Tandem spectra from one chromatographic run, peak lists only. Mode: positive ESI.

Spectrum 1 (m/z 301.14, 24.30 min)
{"mz": [119.120,137.112,191.169,205.132,208.884,213.203,214.237,215.072,217.182,219.038,228.228,229.048,230.137,231.007,233.069,236.075,240.072,241.070,242.167,243.289,244.168,245.167,254.180,255.155,256.050,257.304,259.026,260.093,264.973,272.241,273.158,278.806,282.233,283.053,286.173,287.008],
 "abundance": [4,4,3,4,4,8,3,8,4,4,3,7,6,10,4,3,6,16,5,4,9,11,6,15,7,10,8,5,9,8,6,6,19,100,3,5]}

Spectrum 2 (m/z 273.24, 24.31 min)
{"mz": [120.005,160.116,160.815,162.132,169.130,172.949,176.999,188.989,191.094,198.912,200.994,213.129,214.202,215.114,227.251,228.125,229.173,230.151,231.186,232.155,237.216,241.196,243.215,245.295,246.140,255.149,256.173,258.160],
 "abundance": [3,4,4,5,3,4,3,3,9,7,2,5,4,5,3,8,8,8,5,9,7,4,5,9,5,100,11,6]}

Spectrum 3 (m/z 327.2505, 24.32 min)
{"mz": [129.167,138.076,139.898,141.046,155.197,169.053,185.133,198.968,200.148,203.090,209.136,213.180,226.172,227.103,229.266,240.202,243.096,244.188,250.079,251.040,266.141,267.175,268.163,269.284,271.121,281.192,281.999,284.259,284.792,285.294,291.153,296.333,299.203,300.178,309.081,310.147],
 "abundance": [4,2,3,3,2,4,4,5,8,3,4,4,3,5,6,3,5,4,3,5,6,7,9,4,10,15,3,3,3,4,13,3,9,4,100,14]}

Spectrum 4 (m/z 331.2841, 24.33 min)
{"mz": [281.208,295.142,303.308,313.092,314.021],
 "abundance": [2,13,4,100,4]}

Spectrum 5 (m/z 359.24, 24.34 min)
{"mz": [187.182,202.168,217.233,229.131,231.189,233.197,248.210,267.293,270.090,271.199,272.112,276.265,284.246,285.116,287.164,289.041,297.184,298.132,299.210,300.882,303.097,309.276,311.309,313.081,314.266,315.186,316.290,317.012,323.023,327.217,331.154,332.304,341.155,342.322,343.100,343.772],
 "abundance": [5,5,3,4,3,9,3,6,6,4,4,4,3,6,5,6,9,11,9,11,6,7,4,18,19,7,7,4,10,4,3,12,100,19,3,4]}

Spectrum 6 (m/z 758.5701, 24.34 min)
{"mz": [262.286,281.038,320.946,367.167,402.278,430.250,477.448,481.309,484.278,503.339,507.530,516.142,529.560,538.954,561.307,567.631,575.298,578.202,578.718,595.392,613.405,626.885,631.503,632.005,666.565,671.694,678.999,694.373,698.031,712.752,722.731,727.363,729.235,732.120,741.144,741.695],
 "abundance": [33,18,31,4,17,8,20,47,21,31,42,58,52,13,38,48,17,26,12,54,50,13,67,22,52,31,24,11,19,29,29,17,100,29,95,24]}

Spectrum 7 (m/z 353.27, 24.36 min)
{"mz": [123.004,198.081,206.876,221.133,226.229,227.061,237.099,238.076,239.189,243.040,248.968,251.211,253.128,255.131,261.238,268.163,273.335,279.168,285.132,293.144,295.148,307.010,308.059,308.812,309.318,310.224,311.372,312.282,317.270,320.893,322.000,325.103,335.103,336.221,337.143,344.174],
 "abundance": [3,3,10,4,4,4,3,5,7,7,6,8,5,4,5,5,4,8,6,20,20,17,11,4,17,12,8,3,18,12,5,21,100,9,8,4]}

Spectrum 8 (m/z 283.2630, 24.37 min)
{"mz": [120.965,134.994,136.173,142.847,170.889,185.129,197.213,199.234,207.009,219.269,224.260,225.177,226.892,236.972,238.173,238.989,241.976,247.289,255.213,256.126,265.137,266.031,267.181],
 "abundance": [2,3,2,5,3,2,3,5,3,2,3,2,4,4,3,3,3,22,5,5,100,10,3]}

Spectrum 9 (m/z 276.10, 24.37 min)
{"mz": [147.084,149.003,157.091,161.983,164.112,168.038,176.112,177.208,180.996,186.063,188.216,191.235,197.070,201.223,203.095,204.118,205.109,212.152,216.165,217.189,218.259,220.258,230.147,231.245,231.940,233.210,234.222,239.968,241.305,244.069,246.055,246.883,248.135,257.069,258.014,258.944],
 "abundance": [6,5,9,5,9,7,7,10,5,10,6,5,7,8,5,26,11,5,7,17,5,16,46,17,17,22,11,6,8,17,5,14,17,15,100,20]}

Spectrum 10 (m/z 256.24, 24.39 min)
{"mz": [95.054,108.878,110.948,121.092,135.080,136.022,191.108,192.144,196.051,196.966,200.209,209.131,210.075,212.112,213.172,214.010,215.125,219.994,224.130,238.167,239.146],
 "abundance": [3,3,3,2,3,2,19,49,3,2,6,37,100,2,2,5,3,3,2,24,5]}

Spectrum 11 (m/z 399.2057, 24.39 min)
{"mz": [124.842,136.906,191.039,196.911,224.200,249.087,253.152,263.068,265.153,277.130,291.261,299.209,300.357,303.213,309.307,313.183,325.981,330.811,335.095,339.293,344.904,349.037,353.043,354.076,357.078,363.165,366.818,369.308,371.381,376.281,380.254,381.102,382.266],
 "abundance": [2,2,2,2,4,2,3,3,2,5,12,6,3,2,20,5,2,2,3,5,34,31,5,3,3,21,8,2,3,2,3,100,2]}

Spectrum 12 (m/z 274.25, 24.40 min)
{"mz": [97.923,106.003,121.117,154.138,160.146,161.953,177.174,178.945,185.093,188.238,190.183,193.980,198.057,201.079,210.031,211.833,213.134,214.108,215.065,215.982,228.083,229.103,230.157,231.037,232.133,238.032,239.152,242.164,245.244,246.063,247.284,254.235,256.119,257.175,258.822,264.967],
 "abundance": [3,3,3,3,3,3,5,3,3,3,4,5,3,4,3,3,11,9,14,5,13,15,7,19,22,3,5,6,7,25,16,3,100,19,3,5]}

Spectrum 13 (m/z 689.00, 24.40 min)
{"mz": [261.195,285.281,323.036,346.985,380.074,384.401,391.950,406.072,453.058,455.316,466.350,472.503,489.088,507.564,509.502,527.180,534.069,548.283,561.094,568.743,573.086,575.341,575.948,577.312,593.620,602.964,619.282,626.311,645.172,652.387,653.066,657.131,670.773,671.441,673.909,680.643],
 "abundance": [19,39,50,34,28,34,31,33,35,62,34,19,49,44,29,21,19,34,29,40,21,22,31,33,17,34,27,25,50,24,21,21,96,100,20,23]}

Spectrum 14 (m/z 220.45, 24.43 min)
{"mz": [84.992,104.950,108.968,114.099,121.139,123.034,124.991,126.118,136.074,137.998,147.172,148.032,149.995,151.926,153.030,160.078,161.158,162.194,163.862,165.039,169.827,174.147,175.118,176.027,177.168,178.051,178.948,188.107,189.023,190.016,191.913,193.112,202.054,203.036,204.204,205.152],
 "abundance": [3,3,5,3,3,3,4,3,9,8,5,6,7,5,3,5,5,9,14,3,4,6,28,16,19,30,35,6,7,4,28,10,100,60,41,15]}

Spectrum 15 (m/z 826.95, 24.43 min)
{"mz": [285.818,314.746,426.278,478.336,518.884,537.993,563.250,598.450,639.551,657.429,668.296,681.376,698.359,699.388,707.292,727.362,745.453,747.746,755.500,767.615,780.198,790.074,794.333,797.381,808.729,809.334,810.335],
 "abundance": [31,44,30,80,21,33,5,33,16,100,65,11,15,14,60,16,31,99,8,12,19,28,5,54,41,49,26]}

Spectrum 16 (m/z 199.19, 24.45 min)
{"mz": [69.023,69.990,78.917,79.979,81.942,82.867,83.958,86.923,94.996,96.068,97.076,100.044,106.081,108.014,109.951,110.968,115.017,122.033,124.142,129.129,130.870,134.868,137.167,138.959,141.948,153.198,156.001,157.065,158.058,167.201,170.995,172.144,177.116,181.014,182.014,184.084],
 "abundance": [6,8,8,5,4,42,17,7,17,15,28,11,5,28,12,12,8,5,5,14,4,6,11,52,8,29,4,44,6,8,27,4,6,100,30,22]}

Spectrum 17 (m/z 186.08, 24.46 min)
{"mz": [98.081,124.089,126.034,127.029,130.034,138.040,140.054,142.161,143.998,150.117,157.990,167.907,168.949],
 "abundance": [6,2,31,10,7,10,8,7,40,4,2,100,8]}

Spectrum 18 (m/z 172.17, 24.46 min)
{"mz": [73.891,87.950,88.891,94.924,100.110,102.037,112.118,113.113,115.968,130.010,130.823,144.122,154.027,155.043],
 "abundance": [2,5,27,2,2,4,4,4,36,100,10,8,20,3]}

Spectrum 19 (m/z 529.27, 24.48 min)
{"mz": [234.114,279.273,285.080,303.147,308.989,317.286,346.429,373.172,394.235,402.378,403.396,409.306,410.393,424.251,426.154,449.079,466.339,467.055,469.990,471.030,473.225,483.095,484.242,485.036,486.129,487.581,488.163,491.257,492.437,493.312,494.275,496.931,501.512,511.102,512.040,513.936],
 "abundance": [7,8,33,33,19,8,8,12,9,12,18,26,8,12,14,14,7,9,9,11,29,17,17,12,14,22,7,14,12,24,24,16,9,100,14,9]}

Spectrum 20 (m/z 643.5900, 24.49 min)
{"mz": [241.956,264.113,291.101,309.008,311.066,341.167,352.201,354.325,384.207,393.169,396.195,423.251,433.310,464.126,479.652,482.222,499.301,512.040,515.528,523.379,527.726,528.912,534.815,545.266,562.467,581.512,582.125,597.167,599.024,600.735,607.516,608.174,613.010,615.373,625.280,626.265],
 "abundance": [12,10,30,23,21,17,16,12,13,12,17,15,42,39,18,23,25,14,11,11,21,13,36,17,26,29,33,55,90,26,49,19,23,66,73,100]}

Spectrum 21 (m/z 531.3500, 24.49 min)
{"mz": [242.149,272.973,297.231,318.308,319.151,321.071,324.144,329.180,331.135,332.201,350.244,386.250,391.339,396.803,403.246,408.136,419.943,431.310,443.162,446.172,448.993,461.326,469.091,473.429,476.232,485.071,489.551,495.267,496.346,499.256,499.817,501.316,504.482,513.114,514.039,516.270],
 "abundance": [4,4,5,6,16,4,3,8,30,4,3,4,5,5,8,6,5,4,6,5,3,5,5,11,3,9,4,10,4,3,4,6,7,100,8,4]}

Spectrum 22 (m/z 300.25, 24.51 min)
{"mz": [89.933,118.145,176.168,188.231,198.249,201.022,202.138,212.200,224.992,227.198,228.015,232.947,236.027,238.200,240.135,241.121,241.998,243.219,246.115,254.107,255.163,256.021,257.034,258.214,259.112,264.115,265.096,268.169,270.874,273.139,281.182,282.181,283.052,283.844,285.266,286.179],
 "abundance": [100,7,9,4,3,3,3,3,5,5,2,2,3,3,13,9,6,2,4,6,14,7,9,7,3,5,6,5,3,2,3,61,18,5,3,4]}

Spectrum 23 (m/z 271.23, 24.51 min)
{"mz": [146.926,152.975,155.181,158.033,158.977,169.199,170.961,173.152,179.182,181.007,183.111,184.955,185.837,192.962,193.897,195.816,196.970,197.958,198.984,203.165,209.212,211.186,212.119,213.062,214.191,215.102,220.079,226.193,227.076,229.036,230.153,235.113,243.241,253.121,254.202,256.057],
 "abundance": [4,3,4,4,3,3,4,4,3,4,6,2,3,3,3,2,17,3,3,2,3,2,4,12,5,7,2,8,16,16,8,8,11,100,12,6]}

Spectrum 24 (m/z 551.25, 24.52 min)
{"mz": [215.045,243.036,248.977,287.135,309.197,325.310,341.078,345.165,351.145,374.386,387.231,387.985,399.270,405.384,425.186,437.721,439.413,449.296,462.176,463.252,465.406,467.081,481.262,487.502,488.580,492.323,493.236,505.228,506.969,507.487,518.688,532.100,532.732,533.292,534.184,541.575],
 "abundance": [4,4,5,4,5,100,7,4,4,5,4,4,8,5,12,5,5,6,5,4,24,5,5,5,6,4,4,6,12,12,10,13,22,69,12,6]}

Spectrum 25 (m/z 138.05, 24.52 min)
{"mz": [94.902,95.921,96.907,110.075,110.956,119.926,121.115],
 "abundance": [12,100,25,37,2,30,23]}

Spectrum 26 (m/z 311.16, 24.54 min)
{"mz": [105.083,119.048,131.170,142.110,157.041,168.128,174.944,184.997,207.082,209.255,224.183,240.985,247.136,251.048,252.124,253.136,255.161,261.048,264.185,265.162,266.316,269.151,275.161,279.284,283.232,293.089,294.087],
 "abundance": [3,17,7,2,100,2,70,2,4,3,3,2,3,3,3,2,4,2,2,6,2,9,10,3,3,46,10]}

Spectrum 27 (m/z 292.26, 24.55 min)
{"mz": [150.068,219.141,230.264,231.974,233.063,235.253,247.065,248.145,249.185,250.142,264.255,265.134,274.153,275.190,277.977],
 "abundance": [4,100,2,3,5,4,3,5,6,3,4,4,24,5,3]}

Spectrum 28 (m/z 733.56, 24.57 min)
{"mz": [303.134,383.065,387.400,407.333,469.109,476.317,477.405,479.124,485.407,491.474,590.379,597.423,605.083,653.120,654.783,686.869,689.209,689.875,697.727,714.794,715.674],
 "abundance": [29,19,28,33,13,17,34,8,15,35,34,21,4,39,15,25,80,12,32,100,36]}

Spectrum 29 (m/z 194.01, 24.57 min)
{"mz": [58.060,72.030,81.908,95.018,96.032,97.985,99.006,100.041,108.900,110.054,120.052,122.094,124.103,125.019,126.003,134.040,135.105,135.984,148.131,149.024,151.130,152.067,153.028,156.132,158.974,159.988,160.860,162.079,163.143,165.108,166.038,175.220,176.119,177.006,178.012,179.078],
 "abundance": [5,5,5,6,5,5,3,2,19,10,6,7,12,12,7,4,35,33,11,12,14,49,36,2,5,4,2,4,30,17,46,31,100,48,7,3]}

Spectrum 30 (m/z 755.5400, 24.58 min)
{"mz": [416.080,429.175,440.815,508.119,550.867,572.422,600.216,600.747,627.605,628.362,676.243,693.361,695.611,696.365,714.669,723.180,736.826,737.508,738.126],
 "abundance": [3,6,4,2,9,16,2,4,4,3,6,3,40,100,8,7,7,11,3]}

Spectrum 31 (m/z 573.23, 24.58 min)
{"mz": [259.157,270.934,271.924,278.117,283.212,313.318,340.991,342.786,345.183,392.407,395.482,410.071,412.983,427.984,445.413,458.952,460.162,466.451,485.073,490.488,492.154,494.901,501.139,504.955,511.517,512.341,517.903,526.696,527.355,529.398,537.019,541.333,554.272,555.178,556.076,563.681],
 "abundance": [7,54,6,6,11,5,12,7,34,10,14,7,9,7,12,8,8,5,20,6,17,12,7,7,14,11,6,6,17,20,6,6,7,100,11,10]}

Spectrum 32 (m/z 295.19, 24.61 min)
{"mz": [133.988,145.063,148.141,151.119,162.040,167.119,174.138,181.067,187.130,198.088,211.222,213.104,218.806,220.996,223.179,230.993,234.231,235.116,237.114,239.163,247.968,249.093,250.206,251.091,252.221,253.224,254.024,255.261,259.316,267.080,267.905,276.289,277.080,278.023,280.100,280.842],
 "abundance": [2,2,4,4,3,7,4,3,3,6,5,4,2,6,6,3,5,16,11,4,3,19,4,6,5,6,6,3,9,35,3,7,100,36,8,3]}

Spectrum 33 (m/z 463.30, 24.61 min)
{"mz": [199.161,203.038,232.979,272.972,276.303,283.244,297.223,300.840,310.234,311.135,316.282,335.233,337.153,338.262,345.372,361.926,365.263,366.250,374.877,377.128,378.934,387.092,389.149,391.339,416.355,417.295,418.362,419.090,421.683,427.146,435.359,436.189,444.454,445.133,446.022,447.188],
 "abundance": [14,9,5,9,5,5,6,9,4,7,10,4,100,9,8,5,4,7,8,61,5,5,5,10,8,23,6,4,6,35,10,8,7,80,14,8]}

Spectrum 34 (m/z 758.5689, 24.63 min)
{"mz": [243.167,328.250,394.425,423.000,459.148,462.947,492.096,519.983,524.333,526.333,578.917,589.171,613.381,628.191,630.392,639.545,642.399,670.450,676.792,679.038,697.607,698.958,700.283,701.164,709.877,711.985,714.056,717.288,722.583,723.119,724.268,729.167,730.917,740.374,740.895,741.405],
 "abundance": [5,7,47,8,31,45,55,57,6,6,11,35,51,18,70,25,61,12,12,33,82,20,33,24,59,69,15,9,70,10,41,9,5,15,100,85]}

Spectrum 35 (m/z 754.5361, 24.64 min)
{"mz": [315.123,336.231,371.085,371.843,403.245,511.118,549.483,571.454,591.139,609.318,627.388,642.129,693.177,695.353,696.315,696.841,699.251,708.975,718.976,735.927,736.577,745.638],
 "abundance": [3,3,4,3,4,3,2,24,3,4,3,4,2,100,3,3,2,3,5,5,7,4]}

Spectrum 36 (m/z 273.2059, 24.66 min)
{"mz": [185.007,199.085,217.181,241.105,245.201,255.128,258.975],
 "abundance": [5,46,6,100,4,10,10]}

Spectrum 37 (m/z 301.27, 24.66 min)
{"mz": [148.154,149.036,159.044,166.987,173.191,177.102,182.982,185.153,195.125,198.923,201.220,203.169,211.214,217.060,223.073,227.104,230.049,233.000,237.261,241.275,242.010,243.305,243.841,245.298,252.206,255.198,259.213,259.888,265.166,269.132,271.322,273.205,283.073,283.997,285.316,286.135],
 "abundance": [3,3,5,5,9,5,7,5,5,4,4,7,4,6,4,10,4,10,6,20,5,6,3,4,7,22,14,3,30,4,4,6,100,12,6,3]}

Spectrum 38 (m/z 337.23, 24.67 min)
{"mz": [102.913,123.093,175.184,194.129,195.162,209.150,222.908,230.953,233.264,234.900,243.190,246.834,255.043,257.102,259.225,263.204,277.163,279.273,281.089,282.040,291.092,293.157,295.212,296.100,301.318,305.276,306.076,309.351,319.103,320.212,324.725],
 "abundance": [2,5,4,2,2,3,3,6,2,4,4,3,3,5,2,5,8,5,3,2,16,8,7,4,13,4,2,3,100,7,4]}

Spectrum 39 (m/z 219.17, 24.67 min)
{"mz": [107.048,108.844,119.106,123.044,126.129,126.844,133.128,134.978,137.164,145.156,147.112,148.141,148.999,150.059,150.960,159.894,161.045,162.094,162.999,169.010,173.160,175.018,176.194,177.005,178.120,183.127,187.018,189.081,190.094,191.197,201.065,202.124,203.149,203.981],
 "abundance": [2,3,3,10,2,2,4,8,4,16,12,3,22,4,14,5,10,4,14,7,3,8,10,21,6,7,4,8,11,17,55,26,100,3]}

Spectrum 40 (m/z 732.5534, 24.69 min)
{"mz": [241.120,254.127,321.287,403.114,410.409,422.990,429.663,459.333,476.340,492.220,496.545,498.117,500.054,512.749,518.259,524.201,594.900,603.263,608.422,612.616,632.233,646.390,654.040,672.489,685.947,690.565,695.842,696.391,706.919,714.385,715.143],
 "abundance": [17,5,13,16,23,12,29,3,50,8,7,8,8,23,14,9,35,44,18,18,12,6,12,18,14,16,59,42,23,100,39]}

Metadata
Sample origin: Ircinia campana
Mass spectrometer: 7T LTQ FT Ultra, Thermo Fisher Scientific
Sample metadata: setting: near-shore hard bottom reef; method: reverse phase LC, positive ESI, FT-ICR; material: seawater dissolved organic matter extract; treatment: exhalent seawater
Dataset: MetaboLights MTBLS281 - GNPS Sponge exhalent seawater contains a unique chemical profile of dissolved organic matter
